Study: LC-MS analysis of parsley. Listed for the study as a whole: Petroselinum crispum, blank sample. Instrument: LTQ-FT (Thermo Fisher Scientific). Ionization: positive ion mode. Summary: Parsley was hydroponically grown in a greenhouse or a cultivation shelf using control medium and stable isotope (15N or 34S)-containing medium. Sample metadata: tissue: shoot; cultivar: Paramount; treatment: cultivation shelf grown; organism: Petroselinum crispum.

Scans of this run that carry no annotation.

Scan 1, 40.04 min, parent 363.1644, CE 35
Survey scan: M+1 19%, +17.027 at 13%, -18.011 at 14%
# DOMINANT
345.122
# INTERMEDIATE
182.936
# MINOR
200.927

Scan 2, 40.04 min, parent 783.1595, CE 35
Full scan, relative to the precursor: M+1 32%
# DOMINANT
535.128
# INTERMEDIATE
287.096,536.154
# MINOR
517.161,765.163,329.121,577.065,559.161,288.189

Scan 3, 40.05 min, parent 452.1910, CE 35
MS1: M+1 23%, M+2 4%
# DOMINANT
288.122
# INTERMEDIATE
270.148,144.124
# MINOR
306.196,408.231,290.187,434.247

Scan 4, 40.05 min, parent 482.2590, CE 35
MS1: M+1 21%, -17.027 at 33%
# DOMINANT
464.133,171.039
# INTERMEDIATE
465.198,332.668,153.059,446.155,472.712,421.136
# MINOR
331.321,316.285,418.141,320.093,267.177,302.805,404.200,436.417,257.097,425.239

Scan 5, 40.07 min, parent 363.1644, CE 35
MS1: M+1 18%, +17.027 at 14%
# DOMINANT
345.126
# INTERMEDIATE
182.941
# MINOR
200.884,327.159

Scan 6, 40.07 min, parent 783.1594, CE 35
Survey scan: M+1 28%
# DOMINANT
535.146
# INTERMEDIATE
287.097,536.220
# MINOR
517.169,765.168,329.121,577.101,288.227,559.222

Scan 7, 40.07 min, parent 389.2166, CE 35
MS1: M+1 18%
# DOMINANT
372.065
# INTERMEDIATE
210.025,319.156,344.112,284.177,346.229,380.959,328.303,336.937,373.270,229.181
# MINOR
208.920,228.254,183.075,285.992,149.192,227.030,189.147

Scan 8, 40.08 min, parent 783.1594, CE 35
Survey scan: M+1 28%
# DOMINANT
536.190,537.174,535.153
# INTERMEDIATE
287.119,288.107,289.078,518.223,766.230,767.141
# MINOR
519.251,517.162,578.228,329.016,560.316,579.248,330.101,577.198

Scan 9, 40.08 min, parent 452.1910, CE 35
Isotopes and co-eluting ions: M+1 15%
# DOMINANT
288.203
# INTERMEDIATE
270.255
# MINOR
144.133,306.191,408.346,290.256,434.295,433.305

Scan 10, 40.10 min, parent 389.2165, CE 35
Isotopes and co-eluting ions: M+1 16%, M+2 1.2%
# DOMINANT
372.263
# INTERMEDIATE
345.174,330.236,227.914,210.163,344.163,354.440,283.983,369.754,346.226,381.165,209.051
# MINOR
337.093,328.212,208.171,235.284,319.128,363.327

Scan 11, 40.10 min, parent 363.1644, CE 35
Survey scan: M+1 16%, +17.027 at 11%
# DOMINANT
345.105
# INTERMEDIATE
182.990,346.189,200.906
# MINOR
202.022,184.090,327.164,165.019

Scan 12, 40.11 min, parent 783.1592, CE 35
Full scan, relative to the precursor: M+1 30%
# DOMINANT
536.171
# INTERMEDIATE
535.156,537.216,287.160,288.110
# MINOR
518.296,766.173,578.189,330.091,329.056,517.157,289.081,560.200,519.256,767.104

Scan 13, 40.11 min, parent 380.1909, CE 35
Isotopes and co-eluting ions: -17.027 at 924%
# DOMINANT
363.096,362.118
# INTERMEDIATE
321.154,353.342,280.189,222.159
# MINOR
334.230,349.169,352.104,274.939,364.713,335.799,251.184,136.123,218.222,343.235,302.265,207.126

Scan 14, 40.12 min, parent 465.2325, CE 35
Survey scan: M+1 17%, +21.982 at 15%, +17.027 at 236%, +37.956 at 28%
# DOMINANT
447.281
# INTERMEDIATE
303.215,448.160,429.196,285.264,317.207,333.242,419.258,420.195
# MINOR
345.224,421.367,418.653,384.305,171.001,455.654,449.206,435.773,383.302

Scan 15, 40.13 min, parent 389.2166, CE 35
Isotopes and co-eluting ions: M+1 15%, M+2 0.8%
# DOMINANT
372.035
# INTERMEDIATE
345.308,209.187,373.319,228.102,231.074,309.146,346.305,301.048
# MINOR
323.685,331.261,210.057,337.089,369.054,349.296,319.056,375.890,354.049

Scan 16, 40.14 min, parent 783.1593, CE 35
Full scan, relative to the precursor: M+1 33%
# DOMINANT
536.157
# INTERMEDIATE
535.164,287.137,537.222,288.103
# MINOR
518.171,766.254,578.136,329.081,517.039,330.230,560.288,289.120,748.092,767.226

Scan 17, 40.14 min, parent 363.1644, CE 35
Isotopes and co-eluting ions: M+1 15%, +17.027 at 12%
# DOMINANT
345.104
# INTERMEDIATE
182.966,200.975,346.298
# MINOR
327.231,165.026

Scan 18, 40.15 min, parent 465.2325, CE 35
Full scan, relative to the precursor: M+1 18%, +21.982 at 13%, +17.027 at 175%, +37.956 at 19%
# DOMINANT
447.278
# INTERMEDIATE
446.245,303.163,317.103,448.204,429.282,333.164
# MINOR
404.263,428.450,301.113,419.296,285.105,318.232,420.449,417.338,411.167,315.201,324.277

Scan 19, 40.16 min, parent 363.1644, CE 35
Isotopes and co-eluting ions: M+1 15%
# DOMINANT
345.117
# INTERMEDIATE
182.911,200.849,346.186
# MINOR
327.269,165.020

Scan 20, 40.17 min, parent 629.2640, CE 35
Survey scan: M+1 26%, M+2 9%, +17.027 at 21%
# DOMINANT
453.005,435.076,611.248
# INTERMEDIATE
483.153,610.507,417.330,464.855,422.219,593.014,306.796,447.211,585.293,467.292,496.216,589.860,448.358,288.983
# MINOR
584.311

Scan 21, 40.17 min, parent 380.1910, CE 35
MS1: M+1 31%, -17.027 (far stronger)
# DOMINANT
362.902
# INTERMEDIATE
290.221,365.697
# MINOR
218.174,334.391,335.094,304.901,199.814,198.105,265.038,292.282,276.953,170.021,371.813,351.020,214.810,226.816,255.150

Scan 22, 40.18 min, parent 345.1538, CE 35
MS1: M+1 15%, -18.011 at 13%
# DOMINANT
327.121
# INTERMEDIATE
182.984,165.034
# MINOR
137.044,309.158,109.029,205.125,299.126,154.983

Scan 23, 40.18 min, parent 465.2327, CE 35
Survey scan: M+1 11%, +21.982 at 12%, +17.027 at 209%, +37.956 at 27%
# DOMINANT
447.248,446.255
# INTERMEDIATE
303.144,448.179,419.269,429.087,302.064,420.225,427.984,456.243,333.104,411.386
# MINOR
317.253,401.099,403.171,285.163,301.046,317.992

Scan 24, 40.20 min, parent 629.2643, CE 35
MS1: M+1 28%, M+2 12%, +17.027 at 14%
# DOMINANT
452.919,435.064,611.187,482.974
# INTERMEDIATE
610.237,592.810,465.255,288.849,447.025,447.954,507.224,307.290,567.544,417.286,305.252,468.840,491.247,423.250

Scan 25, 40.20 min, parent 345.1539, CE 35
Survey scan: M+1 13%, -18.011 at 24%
# DOMINANT
327.180
# INTERMEDIATE
165.008,182.954
# MINOR
137.017,205.094,309.169,109.022,301.114,155.094,299.165

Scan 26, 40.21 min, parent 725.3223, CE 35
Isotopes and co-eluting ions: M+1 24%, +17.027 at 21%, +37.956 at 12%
# DOMINANT
707.231,692.486,706.493
# INTERMEDIATE
693.664,563.135,477.169,289.021,522.568,615.202,602.182,257.227,689.262,459.104,640.605,634.787,464.720,456.991
# MINOR
399.166

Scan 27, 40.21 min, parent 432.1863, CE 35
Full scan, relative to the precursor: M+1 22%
# DOMINANT
378.921,361.056
# INTERMEDIATE
149.088,249.080,367.342,378.267,284.080,414.182,396.483,413.290
# MINOR
343.171,131.106,173.127,377.176,423.309,395.450,275.199,387.193

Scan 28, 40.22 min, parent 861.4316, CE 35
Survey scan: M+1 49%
# DOMINANT
845.679
# INTERMEDIATE
417.123,824.291,823.550,634.012,660.079,794.674,796.572,817.101,375.246,744.216,842.874,418.272,442.272,467.012,524.109,554.563,628.943

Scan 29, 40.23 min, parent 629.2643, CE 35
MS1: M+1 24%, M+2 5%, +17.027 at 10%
# DOMINANT
453.025,435.204,482.883,611.117
# INTERMEDIATE
465.002,417.197,610.293,592.977,588.107,447.191,306.926,422.334,289.041
# MINOR
496.233,585.348,466.507,584.596,612.050

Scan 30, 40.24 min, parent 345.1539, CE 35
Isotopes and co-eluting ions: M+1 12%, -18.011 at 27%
# DOMINANT
327.098
# INTERMEDIATE
165.057,182.970,136.997
# MINOR
301.268,205.092,309.279,155.014,299.145
